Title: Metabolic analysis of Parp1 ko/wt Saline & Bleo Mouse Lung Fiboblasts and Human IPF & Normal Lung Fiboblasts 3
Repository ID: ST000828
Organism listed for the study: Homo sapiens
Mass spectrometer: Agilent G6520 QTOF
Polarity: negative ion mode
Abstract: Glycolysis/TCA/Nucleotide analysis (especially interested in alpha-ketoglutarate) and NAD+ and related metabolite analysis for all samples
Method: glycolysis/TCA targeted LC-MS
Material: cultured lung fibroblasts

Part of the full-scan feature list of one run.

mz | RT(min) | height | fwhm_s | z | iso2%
271.086 | 33.28 | 8.0e2 | 10 | - | -
223.019 | 33.28 | 6.6e2 | 9 | - | -
209.932 | 33.28 | 6.3e2 | 11 | - | -
209.070 | 33.28 | 6.3e2 | 14 | - | -
174.953 | 33.28 | 6.1e2 | 9 | - | -
249.974 | 33.28 | 6.1e2 | 23 | - | -
234.923 | 33.28 | 5.2e2 | 34 | - | -
709.935 | 33.28 | 4.8e2 | 7 | - | -
195.034 | 33.30 | 5.7e2 | 9 | - | -
259.920 | 33.30 | 4.7e2 | 18 | - | -
177.041 | 33.31 | 7.6e2 | 14 | - | -
130.991 | 33.31 | 6.5e2 | 12 | - | -
288.910 | 33.31 | 6.3e2 | 10 | - | -
176.989 | 33.33 | 8.6e2 | 15 | - | -
299.004 | 33.33 | 6.9e2 | 5 | - | -
271.158 | 33.33 | 6.1e2 | 8 | - | -
336.900 | 33.35 | 8.4e2 | 35 | - | -
234.004 | 33.35 | 7.0e2 | 14 | - | -
347.007 | 33.36 | 5.5e2 | 13 | - | -
1006.978 | 33.36 | 4.8e2 | 29 | - | -
183.002 | 33.38 | 6.3e2 | 25 | - | -
325.018 | 33.38 | 6.1e2 | 14 | - | -
197.807 | 33.38 | 4.6e2 | 20 | - | -
708.003 | 33.39 | 5.2e2 | 8 | - | -
882.024 | 33.39 | 4.7e2 | 12 | - | -
316.061 | 33.39 | 4.7e2 | 35 | - | -
298.998 | 33.41 | 7.9e2 | 13 | - | -
151.052 | 33.41 | 4.9e2 | 22 | - | -
271.155 | 33.41 | 4.8e2 | 10 | - | -
345.082 | 33.41 | 4.5e2 | 12 | - | -
174.991 | 33.43 | 8.4e2 | 5 | - | -
603.956 | 33.43 | 7.8e2 | 36 | - | -
332.917 | 33.43 | 6.7e2 | 16 | - | -
725.522 | 33.43 | 5.9e2 | 17 | - | -
1010.019 | 33.43 | 5.4e2 | 18 | - | -
608.104 | 33.44 | 6.4e2 | 18 | - | -
225.078 | 33.44 | 5.5e2 | 12 | - | -
469.941 | 33.44 | 5.1e2 | 18 | - | -
357.934 | 33.44 | 4.9e2 | 19 | - | -
174.953 | 33.46 | 9.2e2 | 12 | - | -
112.984 | 33.46 | 5.7e2 | 11 | - | -
113.021 | 33.46 | 5.4e2 | 14 | - | -
209.934 | 33.48 | 6.7e2 | 58 | - | -
242.179 | 33.48 | 5.4e2 | 7 | - | -
185.149 | 33.48 | 4.6e2 | 5 | - | -
249.973 | 33.49 | 6.9e2 | 57 | - | -
211.065 | 33.49 | 5.9e2 | 34 | - | -
982.275 | 33.51 | 8.2e2 | 8 | - | -
1176.227 | 33.53 | 7.7e2 | 9 | 1 | -
286.100 | 33.53 | 4.5e2 | 18 | - | -
269.248 | 33.54 | 7.0e2 | 13 | - | -
183.007 | 33.54 | 6.5e2 | 14 | - | -
174.989 | 33.56 | 8.9e2 | 7 | - | -
190.013 | 33.56 | 4.5e2 | 8 | - | -
136.891 | 33.58 | 8.3e2 | 73 | - | -
357.931 | 33.58 | 6.2e2 | 20 | - | -
279.231 | 33.58 | 5.6e2 | 79 | - | -
347.012 | 33.58 | 5.5e2 | 6 | - | -
303.230 | 33.58 | 4.9e2 | 36 | - | -
293.178 | 33.59 | 7.9e2 | 24 | - | -
387.017 | 33.59 | 5.2e2 | 38 | - | -
305.020 | 33.61 | 6.9e2 | 11 | - | -
136.931 | 33.61 | 6.5e2 | 9 | - | -
195.027 | 33.61 | 5.0e2 | 14 | - | -
151.048 | 33.61 | 5.0e2 | 5 | - | -
233.924 | 33.61 | 4.6e2 | 18 | - | -
339.022 | 33.61 | 4.5e2 | 7 | - | -
757.982 | 33.63 | 6.9e2 | 29 | - | -
1005.007 | 33.63 | 5.0e2 | 87 | - | -
92.928 | 33.63 | 4.9e2 | 26 | - | -
435.084 | 33.66 | 9.4e2 | 12 | - | -
177.044 | 33.66 | 8.7e2 | 9 | - | -
199.167 | 33.66 | 5.5e2 | 13 | - | -
130.087 | 33.68 | 8.2e2 | 49 | - | -
262.062 | 33.68 | 6.3e2 | 26 | - | -
265.145 | 33.68 | 6.0e2 | 16 | - | -
183.003 | 33.68 | 5.8e2 | 17 | - | -
288.913 | 33.71 | 7.0e2 | 10 | - | -
325.183 | 33.71 | 6.5e2 | 27 | - | -
380.990 | 33.71 | 4.4e2 | 10 | - | -
199.169 | 33.73 | 7.7e2 | 28 | - | -
129.090 | 33.73 | 6.7e2 | 40 | - | -
994.028 | 33.74 | 6.1e2 | 80 | - | -
994.019 | 33.78 | 6.0e2 | 12 | - | -
151.054 | 33.78 | 5.7e2 | 7 | - | -
152.936 | 33.79 | 6.8e2 | 11 | - | -
316.060 | 33.79 | 5.5e2 | 17 | - | -
234.926 | 33.81 | 5.3e2 | 15 | - | -
223.023 | 33.83 | 9.5e2 | 7 | - | -
177.040 | 33.83 | 7.5e2 | 19 | - | -
116.073 | 33.83 | 5.3e2 | 54 | - | -
209.069 | 33.84 | 7.5e2 | 43 | - | -
288.909 | 33.84 | 6.2e2 | 10 | - | -
336.894 | 33.86 | 7.1e2 | 11 | - | -
271.085 | 33.86 | 6.2e2 | 32 | - | -
225.082 | 33.86 | 4.7e2 | 9 | - | -
1046.004 | 33.88 | 7.9e2 | 41 | - | -
171.102 | 33.88 | 5.1e2 | 17 | - | -
882.023 | 33.88 | 4.5e2 | 22 | - | -
174.990 | 33.89 | 8.2e2 | 16 | - | -
305.249 | 33.89 | 5.9e2 | 34 | - | -
299.002 | 33.91 | 9.2e2 | 26 | - | -
286.104 | 33.91 | 5.0e2 | 10 | - | -
177.037 | 33.93 | 7.2e2 | 16 | - | -
828.994 | 33.93 | 4.5e2 | 10 | - | -
130.089 | 33.94 | 6.8e2 | 7 | - | -
332.913 | 33.94 | 6.3e2 | 17 | - | -
257.923 | 33.94 | 6.2e2 | 4 | - | -
130.087 | 33.96 | 7.6e2 | 70 | - | -
347.006 | 33.96 | 6.6e2 | 27 | - | -
481.962 | 33.96 | 4.8e2 | 26 | - | -
259.916 | 33.97 | 5.5e2 | 11 | - | -
225.075 | 33.97 | 5.4e2 | 6 | - | -
982.270 | 33.99 | 8.3e2 | 8 | - | -
293.177 | 33.99 | 7.6e2 | 26 | - | -
303.230 | 33.99 | 6.5e2 | 14 | - | -
593.980 | 33.99 | 5.8e2 | 38 | - | -
250.036 | 33.99 | 5.4e2 | 7 | - | -
151.053 | 34.01 | 8.0e2 | 8 | - | -
136.934 | 34.01 | 6.8e2 | 29 | - | -
288.904 | 34.01 | 6.6e2 | 6 | - | -
469.945 | 34.01 | 4.9e2 | 56 | - | -
195.032 | 34.01 | 4.7e2 | 11 | - | -
840.003 | 34.01 | 4.5e2 | 4 | - | -
305.022 | 34.02 | 8.0e2 | 10 | - | -
183.007 | 34.02 | 6.9e2 | 13 | - | -
134.048 | 34.02 | 5.2e2 | 8 | - | -
113.022 | 34.02 | 4.4e2 | 23 | - | -
1008.001 | 34.04 | 9.3e2 | 46 | - | -
223.020 | 34.04 | 8.6e2 | 22 | - | -
274.052 | 34.04 | 8.4e2 | 18 | - | -
150.934 | 34.04 | 6.8e2 | 45 | - | -
828.983 | 34.04 | 5.5e2 | 23 | - | -
152.931 | 34.04 | 5.5e2 | 17 | - | -
332.912 | 34.04 | 5.0e2 | 8 | - | -
727.540 | 34.04 | 4.5e2 | 9 | - | -
250.041 | 34.07 | 8.2e2 | 8 | - | -
449.096 | 34.07 | 5.3e2 | 29 | - | -
989.012 | 34.07 | 4.7e2 | 32 | - | -
608.098 | 34.09 | 5.2e2 | 11 | - | -
481.970 | 34.09 | 5.0e2 | 8 | - | -
234.005 | 34.11 | 7.1e2 | 14 | - | -
271.157 | 34.11 | 6.5e2 | 14 | - | -
129.090 | 34.11 | 6.4e2 | 9 | - | -
388.818 | 34.11 | 4.7e2 | 7 | - | -
286.105 | 34.12 | 5.0e2 | 9 | - | -
1006.980 | 34.12 | 4.6e2 | 28 | - | -
171.101 | 34.12 | 4.5e2 | 13 | - | -
136.890 | 34.14 | 8.4e2 | 23 | - | -
151.051 | 34.14 | 6.7e2 | 10 | - | -
352.857 | 34.14 | 4.9e2 | 11 | - | -
422.987 | 34.14 | 4.5e2 | 7 | - | -
796.011 | 34.16 | 6.4e2 | 19 | - | -
365.030 | 34.16 | 4.9e2 | 27 | - | -
387.014 | 34.16 | 4.7e2 | 9 | - | -
177.041 | 34.17 | 7.2e2 | 11 | - | -
603.958 | 34.19 | 7.3e2 | 36 | - | -
757.978 | 34.19 | 6.4e2 | 51 | - | -
305.016 | 34.21 | 8.9e2 | 10 | - | -
138.017 | 34.21 | 4.9e2 | 13 | - | -
357.927 | 34.22 | 5.5e2 | 8 | - | -
882.016 | 34.22 | 4.6e2 | 14 | - | -
271.086 | 34.24 | 6.5e2 | 7 | - | -
152.934 | 34.24 | 5.5e2 | 30 | - | -
151.046 | 34.26 | 6.4e2 | 8 | - | -
325.015 | 34.26 | 5.8e2 | 11 | - | -
994.036 | 34.26 | 4.4e2 | 11 | - | -
274.049 | 34.27 | 8.2e2 | 10 | - | -
347.011 | 34.29 | 6.2e2 | 9 | - | -
603.952 | 34.29 | 5.9e2 | 14 | - | -
339.028 | 34.29 | 5.4e2 | 8 | - | -
138.021 | 34.29 | 5.1e2 | 14 | - | -
345.089 | 34.29 | 4.9e2 | 10 | - | -
225.079 | 34.31 | 5.4e2 | 21 | - | -
423.086 | 34.31 | 5.1e2 | 31 | - | -
329.093 | 34.31 | 4.9e2 | 24 | - | -
187.097 | 34.31 | 4.5e2 | 17 | - | -
174.991 | 34.32 | 9.6e2 | 36 | - | -
209.067 | 34.34 | 7.3e2 | 38 | - | -
305.246 | 34.37 | 5.0e2 | 16 | - | -
305.022 | 34.39 | 7.4e2 | 9 | - | -
336.897 | 34.39 | 5.9e2 | 28 | - | -
883.002 | 34.39 | 5.8e2 | 8 | - | -
325.016 | 34.41 | 9.2e2 | 13 | - | -
780.021 | 34.42 | 9.7e2 | 7 | - | -
129.089 | 34.42 | 7.3e2 | 10 | - | -
866.995 | 34.42 | 5.5e2 | 23 | - | -
1036.062 | 34.42 | 5.1e2 | 67 | - | -
347.008 | 34.44 | 7.1e2 | 13 | - | -
279.234 | 34.44 | 6.3e2 | 17 | - | -
250.040 | 34.46 | 6.6e2 | 19 | - | -
262.062 | 34.46 | 6.3e2 | 9 | - | -
828.985 | 34.47 | 7.4e2 | 38 | - | -
223.024 | 34.47 | 7.1e2 | 16 | - | -
250.037 | 34.47 | 6.2e2 | 21 | - | -
138.018 | 34.47 | 5.4e2 | 19 | - | -
305.243 | 34.49 | 5.0e2 | 7 | - | -
305.020 | 34.51 | 8.1e2 | 8 | - | -
989.020 | 34.51 | 5.7e2 | 11 | - | -
190.014 | 34.52 | 5.8e2 | 9 | - | -
